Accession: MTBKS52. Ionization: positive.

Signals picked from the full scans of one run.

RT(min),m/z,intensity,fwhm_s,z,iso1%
9.61,139.982,2.6e1,11,-,-
9.61,241.882,2.3e1,7,-,-
9.61,143.953,1.8e1,13,-,-
9.63,141.956,4.7e1,3,-,-
9.65,241.876,2.0e1,9,-,-
9.70,184.977,1.9e1,9,-,-
9.71,139.984,3.0e1,3,-,-
9.72,130.963,4.8e1,37,-,-
9.72,111.979,3.0e1,24,-,-
9.72,186.955,4.5e1,8,-,-
9.72,157.996,1.6e1,4,-,-
9.78,115.959,2.1e1,7,-,-
9.80,169.971,1.6e1,12,-,-
9.82,111.517,2.2e1,13,-,-
9.86,186.953,5.1e1,7,-,-
9.86,143.955,2.4e1,23,-,-
9.86,112.513,1.6e1,3,-,-
9.89,113.961,6.1e1,21,-,-
9.89,154.987,1.5e1,3,-,-
9.95,113.963,5.1e1,4,-,-
9.95,128.948,5.0e1,14,-,-
9.96,460.255,2.9e1,4,-,-
9.97,115.962,1.9e1,10,-,-
9.98,113.960,5.3e1,10,-,-
9.98,446.242,3.4e1,5,-,-
10.00,415.200,3.9e1,11,-,-
10.03,186.950,5.3e1,7,-,-
10.05,141.956,4.9e1,31,-,-
10.05,337.230,4.1e1,4,-,-
10.05,112.956,1.6e1,7,-,-
10.05,111.517,1.5e1,4,-,-
10.08,111.514,1.9e1,6,-,-
10.11,110.015,3.4e1,70,-,-
10.11,113.015,1.5e1,6,-,-
10.12,346.284,1.9e1,7,-,-
10.14,446.248,2.0e1,4,-,-
10.15,128.945,4.6e1,3,-,-
10.15,159.963,1.5e1,4,-,-
10.16,1032.514,1.5e1,7,-,-
10.17,346.290,3.3e1,3,-,-
10.18,700.349,2.9e1,3,-,-
10.18,100.505,2.7e1,52,-,-
10.18,446.231,2.4e1,2,-,-
10.18,366.139,2.1e1,7,-,-
10.20,241.870,1.9e1,3,-,-
10.20,111.976,1.8e1,6,-,-
10.21,353.258,7.6e1,13,-,-
10.22,128.949,4.5e1,10,-,-
10.22,367.133,2.1e1,7,-,-
10.22,157.995,1.7e1,2,-,-
10.23,337.226,6.0e1,14,-,-
10.23,731.258,2.4e1,8,-,-
10.24,700.336,3.2e1,9,-,-
10.24,241.879,2.0e1,5,-,-
10.25,113.961,5.5e1,51,-,-
10.25,139.984,2.8e1,7,-,-
10.25,446.236,2.7e1,5,-,-
10.27,157.998,1.5e1,5,-,-
10.28,659.350,2.2e1,6,-,-
10.29,169.971,2.1e1,4,-,-
10.29,1033.496,1.5e1,5,-,-
10.32,115.964,2.4e1,9,-,-
10.33,130.963,3.3e1,19,-,-
10.33,346.287,2.7e1,5,-,-
10.33,521.256,1.8e1,7,1,22
10.34,730.261,2.6e1,8,-,-
10.35,452.225,1.4e1,4,-,-
10.36,139.986,3.1e1,4,-,-
10.37,1033.517,2.1e1,4,-,-
10.38,100.503,2.0e1,3,-,-
10.38,184.986,1.6e1,3,-,-
10.42,111.981,2.4e1,18,-,-
10.43,184.981,2.1e1,6,-,-
10.45,497.305,3.5e1,5,-,-
10.45,659.351,2.9e1,7,-,-
10.45,346.283,2.8e1,4,-,-
10.46,182.967,2.1e1,7,-,-
10.47,694.382,6.6e1,12,-,-
10.48,730.260,5.8e1,9,-,-
10.48,354.266,3.3e1,6,-,-
10.48,540.291,2.1e1,7,-,-
10.49,367.135,3.6e1,8,-,-
10.50,731.264,3.5e1,7,1,46
10.51,113.009,1.5e1,3,-,-
10.52,335.249,6.5e1,10,-,-
10.52,143.956,2.0e1,7,-,-
10.54,520.271,7.2e1,8,-,-
10.54,130.965,2.6e1,4,-,-
10.54,241.881,2.4e1,13,-,-
10.54,169.976,1.5e1,3,-,-
10.54,157.080,1.6e1,7,-,-
10.55,477.269,5.7e1,10,-,-
10.55,468.299,1.6e1,12,-,-
10.56,700.336,4.2e1,3,-,-
10.56,115.962,2.3e1,8,-,-
10.57,595.270,2.3e1,7,-,-
10.58,128.947,4.7e1,16,-,-
10.60,100.503,2.4e1,6,-,-
10.64,700.344,3.5e1,4,-,-
10.65,492.261,4.5e1,8,-,-
10.65,731.273,2.4e1,8,-,-
10.65,141.961,4.3e1,8,-,-
10.67,694.386,4.2e1,7,-,-
10.69,354.266,2.1e1,3,-,-
10.70,186.951,3.5e1,4,-,-
10.71,241.881,1.7e1,9,-,-
10.73,354.258,2.5e1,3,-,-
10.73,184.977,2.4e1,10,-,-
10.74,128.948,4.6e1,14,-,-
10.76,700.342,3.1e1,6,-,-
10.76,130.962,3.2e1,14,-,-
10.76,113.013,1.6e1,6,-,-
10.77,335.251,3.2e1,5,-,-
10.77,130.967,2.5e1,3,-,-
10.81,186.955,3.9e1,6,-,-
10.81,617.251,1.8e1,4,-,-
10.82,139.984,3.1e1,32,-,-
10.82,111.518,2.2e1,19,-,-
10.84,477.261,3.9e1,9,-,-
10.84,128.951,3.6e1,4,-,-
10.86,115.962,2.6e1,7,-,-
10.86,577.271,2.5e1,13,-,-
10.86,540.293,1.9e1,8,-,-
10.87,158.955,7.7e1,7,-,-
10.87,115.960,2.3e1,6,-,-
10.90,520.272,5.7e1,5,-,-
10.90,141.955,3.8e1,13,-,-
10.90,241.881,2.1e1,4,-,-
10.90,113.009,1.4e1,10,-,-
10.92,100.504,2.3e1,6,-,-
10.92,111.515,2.0e1,8,-,-
10.92,112.960,1.9e1,6,-,-
10.93,165.987,1.5e1,6,-,-
10.96,143.956,2.2e1,8,-,-
10.96,111.980,1.6e1,5,-,-
10.97,559.157,1.6e1,5,-,-
10.97,1016.518,1.6e1,3,-,-
10.98,100.005,1.5e1,6,-,-
11.00,113.959,4.2e1,12,-,-
11.00,130.962,2.7e1,6,-,-
11.00,112.514,1.6e1,24,-,-
11.01,100.506,3.7e1,9,-,-
11.02,487.238,4.8e1,9,-,-
11.02,111.514,2.5e1,5,-,-
11.03,278.210,3.2e1,9,-,-
11.03,558.147,1.8e1,6,-,-
11.04,186.954,3.2e1,5,-,-
11.04,469.216,2.6e1,8,-,-
11.04,184.979,2.4e1,6,-,-
11.04,139.987,3.7e1,13,-,-
11.04,335.235,1.8e1,5,-,-
11.06,128.947,3.7e1,16,-,-
11.06,115.965,2.4e1,4,-,-
11.07,182.971,2.9e1,5,-,-
11.08,157.081,1.8e1,7,-,-
11.09,143.955,3.0e1,3,-,-
11.09,337.261,2.3e1,3,-,-
11.09,158.955,7.5e1,6,-,-
11.09,110.015,3.2e1,48,-,-
11.09,559.147,2.0e1,6,-,-
11.10,505.243,6.6e1,11,-,-
11.11,494.303,2.4e1,6,-,-
11.12,158.957,8.3e1,51,-,-
11.12,334.237,5.6e1,15,-,-
11.13,635.190,2.7e1,4,-,-
11.13,480.291,1.8e1,4,-,-
11.14,412.198,1.6e1,4,-,-
11.14,500.259,1.5e1,5,-,-
11.15,186.951,3.4e1,10,-,-
11.15,577.249,2.5e1,7,-,-
11.15,154.987,1.9e1,3,-,-
11.15,487.231,4.5e1,3,-,-
11.16,143.952,1.5e1,3,-,-
11.17,559.160,2.1e1,7,-,-
11.18,580.269,3.6e1,12,-,-
11.20,141.957,4.7e1,3,-,-
11.22,635.186,3.3e1,8,-,-
11.22,115.962,2.7e1,6,-,-
11.24,112.513,2.0e1,9,-,-
11.25,130.961,3.3e1,12,-,-
11.25,558.146,1.9e1,5,-,-
11.26,601.257,2.8e1,5,-,-
11.26,113.962,4.8e1,31,-,-
11.28,523.280,6.3e1,6,-,-
11.28,558.159,3.4e1,10,-,-
11.29,505.239,7.5e1,11,-,-
11.29,337.269,4.1e1,9,-,-
11.30,482.311,2.9e1,4,-,-
11.31,139.985,3.9e1,16,-,-
11.31,559.168,3.3e1,6,-,-
11.31,452.225,3.2e1,6,-,-
11.31,261.213,2.0e1,7,-,-
11.31,140.994,1.8e1,3,-,-
11.31,128.947,2.8e1,4,-,-
11.31,184.982,2.5e1,9,-,-
11.33,537.287,8.3e1,9,-,-
11.33,488.231,4.7e1,9,-,-
11.33,140.987,2.0e1,4,-,-
11.35,984.536,1.6e1,4,-,-
11.37,982.528,1.9e1,4,-,-
11.37,563.154,1.7e1,9,-,-
11.37,559.170,2.4e1,5,-,-
11.37,154.982,1.5e1,5,-,-
11.38,561.255,3.2e1,6,-,-
11.38,154.968,1.6e1,4,-,-
11.39,523.279,6.4e1,4,-,-
11.39,500.256,3.8e1,4,-,-
11.39,633.183,2.7e1,5,-,-
11.40,336.256,4.1e1,7,-,-
11.40,500.262,3.5e1,6,-,-
11.41,110.016,3.5e1,14,-,-
11.41,632.183,2.6e1,4,-,-
11.41,619.221,2.0e1,6,-,-
11.42,580.275,4.3e1,15,-,-
11.42,530.230,1.7e1,4,-,-
11.42,112.514,1.5e1,4,-,-
11.42,508.269,1.4e1,5,-,-
11.43,637.177,2.4e1,3,-,-
11.43,287.619,2.1e1,4,-,-
11.43,401.285,1.8e1,2,-,-
11.45,470.227,2.4e1,9,-,-
11.45,288.620,1.5e1,9,-,-
11.46,482.298,1.7e1,3,-,-
11.47,601.244,3.4e1,12,-,-
11.47,497.295,3.4e1,6,-,-
11.47,633.193,2.5e1,6,-,-
11.47,115.960,1.8e1,5,-,-
11.48,543.297,3.1e1,8,-,-
11.48,259.200,2.4e1,4,-,-
11.48,507.255,5.0e1,9,-,-
11.48,334.237,2.4e1,5,-,-
11.50,259.193,2.0e1,5,-,-
11.51,524.260,1.6e1,3,-,-
11.51,1051.563,1.4e1,3,-,-
11.51,560.169,1.4e1,3,-,-
11.52,354.270,5.1e1,5,-,-
11.52,505.235,3.7e1,8,-,-
11.52,558.162,2.1e1,5,-,-
11.52,482.311,1.9e1,5,-,-
11.53,529.247,4.7e1,4,-,-
11.53,334.234,2.2e1,4,-,-
11.53,184.984,2.2e1,5,-,-
11.54,529.234,4.6e1,7,-,-
11.54,500.261,3.8e1,12,-,-
11.55,538.287,8.1e1,16,-,-
11.55,532.335,4.2e1,4,-,-
11.55,412.195,2.5e1,4,-,-
11.55,471.231,2.0e1,5,-,-
11.56,337.268,6.6e1,13,-,-
11.56,261.220,3.9e1,5,-,-
11.56,489.235,3.0e1,4,-,-
11.57,112.515,1.9e1,4,-,-
11.58,259.201,2.1e1,6,-,-
11.58,145.926,1.4e1,4,-,-
11.59,469.226,8.2e1,8,-,-
11.59,338.263,2.6e1,7,-,-
11.59,128.947,3.0e1,18,-,-
11.60,354.261,4.5e1,5,-,-
11.60,279.221,2.6e1,4,-,-
11.62,527.230,8.4e1,7,-,-
11.62,143.955,3.0e1,15,-,-
11.62,568.212,2.8e1,5,-,-
11.62,580.279,2.3e1,3,-,-
11.62,601.253,1.6e1,2,-,-
11.63,597.285,4.7e1,16,-,-
11.64,141.958,4.9e1,10,-,-
11.64,527.221,5.0e1,3,-,-
11.64,113.010,1.8e1,8,-,-
11.64,530.223,1.7e1,4,-,-
11.66,335.143,1.4e1,4,-,-
11.67,113.962,4.0e1,12,-,-
11.68,139.980,3.4e1,4,-,-
11.69,354.269,3.7e1,4,-,-
11.69,182.958,1.5e1,6,-,-
11.70,141.953,3.8e1,6,-,-
11.70,261.210,3.8e1,7,-,-
11.70,619.246,3.0e1,4,-,-
11.70,115.963,2.5e1,13,-,-
11.72,101.070,1.7e1,4,-,-
11.74,337.270,6.0e1,4,-,-
11.74,241.878,2.4e1,6,-,-
11.75,523.271,4.2e1,11,-,-
11.75,128.951,4.1e1,8,-,-
11.76,111.514,2.4e1,4,-,-
11.76,113.014,1.5e1,5,-,-
11.77,141.955,3.9e1,5,-,-
11.78,489.252,4.7e1,8,-,-
11.78,454.289,2.5e1,3,-,-
11.80,101.068,1.5e1,6,-,-
11.81,100.008,1.8e1,11,-,-
11.82,496.332,6.7e1,5,-,-
11.85,182.966,2.5e1,3,-,-
11.86,143.957,3.1e1,6,-,-
11.86,524.280,1.5e1,5,-,-
11.87,113.961,4.3e1,22,-,-
11.88,140.994,1.8e1,4,-,-
11.89,523.283,3.1e1,5,-,-
11.89,112.513,1.9e1,16,-,-
11.89,547.362,1.8e1,6,-,-
11.90,279.229,3.9e1,4,-,-
11.90,128.947,2.5e1,5,-,-
11.91,186.956,3.2e1,4,-,-
11.91,115.961,2.5e1,11,-,-
11.92,572.423,2.7e1,7,-,-
11.93,455.217,3.5e1,10,-,-
11.93,184.982,3.4e1,14,-,-
11.94,140.990,2.9e1,16,-,-
11.95,184.978,2.8e1,8,-,-
11.95,529.232,2.8e1,5,-,-
11.96,143.954,3.5e1,4,-,-
11.96,498.380,3.4e1,3,-,-
11.96,577.379,2.0e1,9,-,-
11.97,433.225,3.5e1,8,-,-
11.97,142.985,1.5e1,7,-,-
11.99,454.362,5.2e1,7,-,-
11.99,533.352,5.1e1,7,1,44
11.99,291.246,5.0e1,10,-,-
11.99,111.515,2.9e1,13,-,-
12.00,336.282,5.7e1,4,-,-
12.00,241.880,1.8e1,5,-,-
12.00,243.882,1.5e1,4,-,-
12.01,158.959,6.3e1,17,-,-
12.01,511.367,1.8e1,8,-,-
12.01,145.954,1.8e1,5,-,-
12.02,366.316,5.2e1,14,-,-
12.02,327.246,3.5e1,3,-,-
12.02,416.286,2.1e1,3,-,-
12.02,410.336,6.1e1,8,-,-
12.03,396.323,7.6e1,11,-,-
12.03,336.271,6.5e1,4,-,-
12.03,349.288,3.0e1,6,-,-
12.03,529.249,2.1e1,7,-,-
12.03,367.310,1.5e1,5,-,-
12.04,423.320,6.5e1,9,-,-
12.04,528.397,6.0e1,10,-,-
12.04,459.319,5.7e1,5,-,-
12.04,350.297,1.8e1,3,-,-
12.05,371.271,7.0e1,7,-,-
12.05,366.312,5.3e1,7,-,-
12.05,572.431,2.3e1,4,-,-
12.06,380.318,6.5e1,6,-,-
12.06,455.283,5.2e1,6,-,-
12.06,100.508,3.9e1,7,-,-
12.07,503.340,2.8e1,5,-,-
12.08,459.327,5.4e1,4,-,-
12.08,141.956,3.9e1,7,-,-
12.09,158.956,4.7e1,4,-,-
12.09,403.272,1.5e1,4,-,-
12.09,456.303,1.5e1,4,-,-
12.10,327.239,5.8e1,5,-,-
12.10,485.376,2.6e1,5,-,-
12.10,397.332,2.1e1,7,-,-
12.11,291.252,4.1e1,8,-,-
12.12,446.310,3.9e1,4,-,-
12.12,597.288,2.4e1,8,-,-
12.12,156.986,1.6e1,7,-,-
12.13,528.390,3.6e1,3,-,-
12.13,182.982,1.6e1,7,-,-
12.13,157.084,1.6e1,4,-,-
12.13,489.329,7.0e1,5,-,-
12.13,518.309,3.9e1,4,-,-
12.13,322.289,2.2e1,4,-,-
12.13,223.982,1.5e1,7,-,-
12.14,380.323,5.5e1,6,-,-
12.14,115.963,3.3e1,7,-,-
12.14,128.948,2.7e1,14,-,-
12.14,112.517,2.1e1,8,-,-
12.14,137.958,1.7e1,5,-,-
12.15,139.985,5.4e1,22,-,-
12.15,269.204,2.5e1,3,-,-
12.15,145.947,2.0e1,7,-,-
12.15,352.307,2.0e1,3,-,-
12.16,410.341,5.3e1,7,-,-
12.16,140.994,2.4e1,6,-,-
12.16,262.136,1.9e1,8,-,-
12.16,328.246,1.9e1,6,-,-
12.17,446.299,4.7e1,3,-,-
12.17,350.313,2.3e1,4,-,-
12.18,144.983,1.6e1,3,-,-
12.19,580.279,1.8e1,5,-,-
12.19,403.290,1.4e1,6,-,-
12.19,459.320,4.8e1,5,-,-
12.19,449.274,2.8e1,9,-,-
12.21,277.182,4.6e1,5,-,-
12.21,597.283,2.3e1,8,-,-
12.21,537.321,2.0e1,10,-,-
12.22,186.961,4.4e1,4,-,-
12.23,349.286,4.9e1,10,-,-
12.24,241.885,1.7e1,8,-,-
12.24,100.009,1.6e1,8,-,-
12.25,459.311,3.5e1,5,-,-
12.26,523.345,5.7e1,7,-,-
12.26,157.083,2.0e1,5,-,-
12.26,130.961,1.6e1,10,-,-
12.28,327.243,6.7e1,3,-,-
12.28,141.957,4.1e1,3,-,-
12.28,283.220,2.3e1,13,-,-
12.28,115.960,2.2e1,5,-,-
12.30,371.269,7.6e1,10,-,-
12.30,113.959,3.3e1,10,-,-
